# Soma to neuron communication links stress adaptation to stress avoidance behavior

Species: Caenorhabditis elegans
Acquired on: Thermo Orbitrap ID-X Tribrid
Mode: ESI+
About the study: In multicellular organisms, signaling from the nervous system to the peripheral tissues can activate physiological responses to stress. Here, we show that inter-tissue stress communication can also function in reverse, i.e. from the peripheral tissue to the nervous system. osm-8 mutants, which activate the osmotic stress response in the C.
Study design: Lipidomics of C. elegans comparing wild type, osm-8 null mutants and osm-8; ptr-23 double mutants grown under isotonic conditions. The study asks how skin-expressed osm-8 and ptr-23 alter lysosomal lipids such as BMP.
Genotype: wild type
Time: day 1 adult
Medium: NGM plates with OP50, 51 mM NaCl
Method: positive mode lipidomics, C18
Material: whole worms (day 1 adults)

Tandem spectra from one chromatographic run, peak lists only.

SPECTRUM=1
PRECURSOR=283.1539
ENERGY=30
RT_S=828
56.5829 = 10000; 141.4086 = 9917; 68.1091 = 9521; 109.1822 = 9194; 75.7504 = 9097;
74.2326 = 8730

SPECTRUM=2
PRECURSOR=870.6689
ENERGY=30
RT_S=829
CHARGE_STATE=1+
184.0731 = 10000; 812.6174 = 632; 113.7694 = 297; 92.6366 = 289; 167.2211 = 284;
98.7757 = 283

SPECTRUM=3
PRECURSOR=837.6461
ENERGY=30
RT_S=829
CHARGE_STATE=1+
184.0730 = 10000; 359.2573 = 4851; 88.1119 = 3804; 654.8500 = 2168; 717.3624 = 1821;
251.1422 = 1742; 630.1263 = 1696; 621.9918 = 1642

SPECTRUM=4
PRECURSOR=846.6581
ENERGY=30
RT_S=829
663.5316 = 10000; 146.9816 = 9302; 787.5237 = 4272; 641.5501 = 2490; 184.0725 = 2333;
664.5328 = 1305; 185.0768 = 627; 491.2517 = 578; 663.3900 = 506; 788.5218 = 308;
223.8729 = 252; 327.0863 = 239

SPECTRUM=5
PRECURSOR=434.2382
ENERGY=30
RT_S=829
61.7849 = 10000; 97.7784 = 7832; 244.4463 = 7441; 298.1922 = 7358; 52.0377 = 7188;
77.7322 = 7036; 215.0601 = 6421

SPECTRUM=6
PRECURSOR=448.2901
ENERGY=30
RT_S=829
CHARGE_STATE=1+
88.1120 = 10000; 67.3033 = 5854; 177.4923 = 5396; 257.9395 = 5215; 84.0120 = 4666

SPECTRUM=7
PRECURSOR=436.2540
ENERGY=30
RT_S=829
149.0236 = 10000; 269.2116 = 3020; 92.0548 = 2988; 220.1730 = 2939

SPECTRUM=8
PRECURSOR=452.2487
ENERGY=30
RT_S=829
243.0628 = 10000; 196.0444 = 9780; 73.7818 = 9653; 190.4707 = 8965; 142.5786 = 8369;
113.1070 = 8096

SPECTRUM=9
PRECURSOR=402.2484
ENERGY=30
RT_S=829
246.9361 = 10000; 54.0297 = 8896; 93.0548 = 8647; 280.0306 = 8496

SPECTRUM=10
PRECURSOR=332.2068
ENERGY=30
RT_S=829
86.5894 = 10000; 205.9576 = 9448; 322.1285 = 9258; 55.4541 = 8896; 133.0990 = 7979;
73.1878 = 7676; 80.7066 = 7676

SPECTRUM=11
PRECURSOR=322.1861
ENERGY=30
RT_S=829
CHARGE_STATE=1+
209.0802 = 10000; 181.0354 = 9531; 66.0826 = 8149; 109.9790 = 8008; 68.8997 = 7744;
97.0049 = 7417

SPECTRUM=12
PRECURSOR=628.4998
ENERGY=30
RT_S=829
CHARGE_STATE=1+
133.0860 = 10000; 89.0595 = 5552; 66.3811 = 4324; 92.6275 = 4136; 101.3909 = 3467;
73.8678 = 3191

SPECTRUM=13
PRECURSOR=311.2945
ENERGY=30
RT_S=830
129.7810 = 10000; 100.8042 = 9546; 55.4711 = 9297; 208.6564 = 9121; 276.3565 = 9121;
92.4815 = 8682; 298.0450 = 8481

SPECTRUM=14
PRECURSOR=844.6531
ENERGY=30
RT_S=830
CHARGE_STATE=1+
184.0731 = 10000; 786.5944 = 798; 185.0763 = 161; 149.0773 = 133; 297.7202 = 114;
118.9215 = 101

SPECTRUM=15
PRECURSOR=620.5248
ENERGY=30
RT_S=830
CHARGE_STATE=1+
184.0741 = 10000; 299.2571 = 8594; 361.2757 = 6919; 287.2366 = 6533; 618.0500 = 5928;
617.9115 = 5913; 168.1366 = 4968; 228.2060 = 4707; 96.0386 = 4502

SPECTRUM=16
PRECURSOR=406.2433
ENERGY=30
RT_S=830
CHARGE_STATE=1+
162.8994 = 10000; 70.4480 = 9541; 57.3142 = 9536; 89.9674 = 9526; 91.4796 = 9111;
78.7757 = 8706; 53.3930 = 8335

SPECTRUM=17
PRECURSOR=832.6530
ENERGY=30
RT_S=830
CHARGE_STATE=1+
184.0732 = 10000; 774.6023 = 626; 752.8044 = 432; 377.9949 = 364; 295.9791 = 362;
132.0184 = 338; 568.0265 = 335; 530.2708 = 335

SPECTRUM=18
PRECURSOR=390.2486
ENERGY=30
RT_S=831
149.0230 = 10000; 167.0336 = 1368; 88.1111 = 1157; 108.9689 = 1052

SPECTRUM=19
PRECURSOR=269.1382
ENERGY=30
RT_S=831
71.7268 = 10000; 162.5211 = 9673; 151.2647 = 9517; 263.3894 = 9424; 55.3697 = 9082

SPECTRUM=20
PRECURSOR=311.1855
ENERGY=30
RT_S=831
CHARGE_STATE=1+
118.9542 = 10000; 164.9522 = 9062; 140.0490 = 9038; 101.0811 = 8735

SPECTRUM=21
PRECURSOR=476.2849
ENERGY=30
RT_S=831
233.3231 = 10000; 315.4621 = 10000; 75.0975 = 9951; 104.1362 = 9463; 181.8156 = 8999;
103.5804 = 8936

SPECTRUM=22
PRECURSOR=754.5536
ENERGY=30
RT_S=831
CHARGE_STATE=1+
184.0735 = 10000; 95.0852 = 6201; 95.0654 = 5581; 306.3553 = 4961

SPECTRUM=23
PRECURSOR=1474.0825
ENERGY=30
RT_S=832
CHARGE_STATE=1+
615.5353 = 10000; 577.5192 = 7769; 616.5369 = 1368; 578.5269 = 1075; 184.0741 = 1035;
854.3354 = 520; 190.7762 = 435; 171.7939 = 425; 309.0189 = 410

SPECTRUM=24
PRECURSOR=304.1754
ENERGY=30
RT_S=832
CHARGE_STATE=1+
52.5425 = 10000; 166.6378 = 9521; 64.9169 = 9062; 53.0718 = 9014; 146.0067 = 9014;
51.2219 = 8350

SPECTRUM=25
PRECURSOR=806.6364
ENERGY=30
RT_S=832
184.0731 = 10000; 748.5934 = 454; 578.5248 = 386; 119.0358 = 349; 152.1519 = 346;
111.8918 = 345; 498.1794 = 329; 332.2674 = 321; 182.1282 = 308; 292.2921 = 307;
233.9109 = 304; 102.1039 = 303

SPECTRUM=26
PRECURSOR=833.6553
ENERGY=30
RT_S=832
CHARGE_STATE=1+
184.0730 = 10000; 185.0767 = 1448; 146.9821 = 1113; 651.5333 = 1022; 775.5947 = 990;
279.9004 = 447; 427.1170 = 421; 346.3225 = 396; 422.7437 = 368

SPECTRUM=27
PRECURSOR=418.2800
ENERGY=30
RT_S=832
300.1248 = 10000; 315.2939 = 9580; 182.0626 = 9009; 68.1023 = 8604

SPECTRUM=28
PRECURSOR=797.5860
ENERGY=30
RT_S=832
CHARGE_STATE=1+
184.0730 = 10000; 146.9816 = 4163; 614.5198 = 1833; 738.5145 = 1405; 592.5363 = 1044;
86.0963 = 724; 613.5168 = 624; 797.5938 = 436; 125.0002 = 346; 185.0748 = 331;
387.0323 = 321; 390.3795 = 292

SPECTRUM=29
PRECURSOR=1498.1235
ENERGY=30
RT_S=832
184.0731 = 10000; 577.5184 = 1606; 639.5319 = 1242; 748.5832 = 1067; 185.0776 = 407;
355.3219 = 374; 869.1323 = 197

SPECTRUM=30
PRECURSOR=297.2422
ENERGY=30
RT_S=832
69.5909 = 10000; 57.0546 = 9590; 110.4081 = 9360; 113.1664 = 9346; 265.3395 = 9204;
141.2529 = 9106; 68.8521 = 8916; 51.0814 = 8599

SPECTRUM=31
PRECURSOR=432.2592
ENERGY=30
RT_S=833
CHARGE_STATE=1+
364.3339 = 10000; 50.9563 = 9937; 226.1458 = 9800; 136.6079 = 9531; 83.5490 = 9272;
73.7970 = 9116; 198.5097 = 9087; 224.4617 = 8784; 276.3591 = 8213

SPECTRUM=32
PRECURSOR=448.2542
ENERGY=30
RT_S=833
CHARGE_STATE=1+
88.1117 = 10000; 212.8051 = 5630; 218.8199 = 5386; 113.0596 = 5220

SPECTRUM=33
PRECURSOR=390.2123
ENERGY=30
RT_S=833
149.0230 = 10000; 275.3767 = 1434; 71.0854 = 1274; 306.8401 = 1185; 111.6636 = 1139

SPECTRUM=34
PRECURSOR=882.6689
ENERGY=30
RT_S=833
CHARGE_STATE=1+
184.0732 = 10000; 116.4871 = 606

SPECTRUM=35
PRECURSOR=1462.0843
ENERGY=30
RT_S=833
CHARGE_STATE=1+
603.5347 = 10000; 577.5193 = 8242; 604.5369 = 7129; 578.5216 = 5986; 265.2525 = 886;
184.0738 = 589; 308.2953 = 459; 577.6353 = 369; 605.5411 = 331; 339.2877 = 326;
880.8019 = 320; 266.2563 = 273; 366.0756 = 255; 555.5128 = 250; 1104.8647 = 248

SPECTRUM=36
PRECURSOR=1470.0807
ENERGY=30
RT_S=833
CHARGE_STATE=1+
578.5221 = 10000; 577.5147 = 7979; 579.5235 = 5273; 184.0726 = 4236; 1375.9238 = 3770

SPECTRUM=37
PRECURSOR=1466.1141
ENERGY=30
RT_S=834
184.0730 = 10000; 748.5861 = 1234; 604.5402 = 671; 184.0524 = 616; 605.5461 = 551;
578.5210 = 548; 579.5222 = 437; 949.8641 = 359; 1347.9385 = 329

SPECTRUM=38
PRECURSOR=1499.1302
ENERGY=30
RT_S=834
184.0730 = 10000; 577.5196 = 2644; 603.5356 = 2125; 640.5334 = 1875; 639.5332 = 1815;
578.5224 = 1505; 615.5359 = 1338; 185.0767 = 947; 355.3206 = 945; 359.2592 = 809;
749.5857 = 684; 812.9650 = 409; 268.2531 = 382

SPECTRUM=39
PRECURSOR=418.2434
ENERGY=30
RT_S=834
59.7708 = 10000; 51.1987 = 9331; 237.1728 = 9126; 56.2723 = 9048; 155.8144 = 8638;
84.8933 = 7939; 62.6738 = 7915

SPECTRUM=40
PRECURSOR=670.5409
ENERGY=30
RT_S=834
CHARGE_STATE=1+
361.6742 = 10000; 170.2130 = 8682; 144.2792 = 8130

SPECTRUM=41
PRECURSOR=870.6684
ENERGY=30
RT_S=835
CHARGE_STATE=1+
184.0732 = 10000; 715.2458 = 1376; 240.8499 = 1243; 119.6067 = 1230

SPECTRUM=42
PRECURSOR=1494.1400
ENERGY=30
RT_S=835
184.0731 = 10000; 603.5342 = 4648; 359.2583 = 1361; 185.0769 = 980; 392.2904 = 638;
604.5399 = 534; 775.6118 = 452; 265.2531 = 392; 774.6018 = 352; 749.5880 = 341;
776.5994 = 208; 748.5812 = 185; 308.2956 = 169; 186.0768 = 168; 1326.0671 = 133

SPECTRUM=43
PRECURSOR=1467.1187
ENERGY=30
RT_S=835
184.0729 = 10000; 577.5192 = 2019; 748.5886 = 862; 185.0772 = 541; 1357.8728 = 415;
154.8523 = 391; 164.9267 = 377; 560.3688 = 375

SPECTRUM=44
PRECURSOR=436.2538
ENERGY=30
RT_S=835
149.0240 = 10000; 121.8383 = 4858; 209.0105 = 3923; 265.8108 = 3665; 61.0501 = 3633;
433.0486 = 3621; 317.9182 = 3547; 217.9625 = 3535

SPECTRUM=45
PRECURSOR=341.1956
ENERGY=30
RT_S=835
125.5886 = 10000; 70.3102 = 9839; 83.9706 = 8789; 283.2015 = 8779; 50.3822 = 8760;
166.3778 = 8735; 234.2106 = 8389; 150.7600 = 8062

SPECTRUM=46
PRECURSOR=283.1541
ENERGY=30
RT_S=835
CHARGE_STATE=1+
109.1147 = 10000; 137.0943 = 9595; 53.5502 = 9385; 86.1915 = 9331

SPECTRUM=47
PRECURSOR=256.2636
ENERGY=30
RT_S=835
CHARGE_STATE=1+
256.2630 = 10000; 115.3077 = 2861; 50.9396 = 2683; 145.8332 = 2471

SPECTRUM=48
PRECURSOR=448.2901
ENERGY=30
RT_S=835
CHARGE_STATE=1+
88.1119 = 10000; 51.1800 = 8174; 323.2563 = 7007; 119.4104 = 6895

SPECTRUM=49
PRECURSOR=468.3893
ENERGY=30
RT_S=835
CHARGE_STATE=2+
522.8848 = 10000; 133.0861 = 8311; 573.1349 = 7949; 169.0241 = 7700

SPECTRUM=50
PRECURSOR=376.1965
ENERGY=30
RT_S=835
90.3983 = 10000; 82.2722 = 8770; 81.1893 = 8345; 139.4763 = 7573; 61.0033 = 6885

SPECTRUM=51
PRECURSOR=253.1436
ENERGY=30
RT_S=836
63.7495 = 10000; 235.5316 = 8950; 81.0542 = 8687; 104.4194 = 8384; 52.0057 = 7886;
221.4180 = 7876
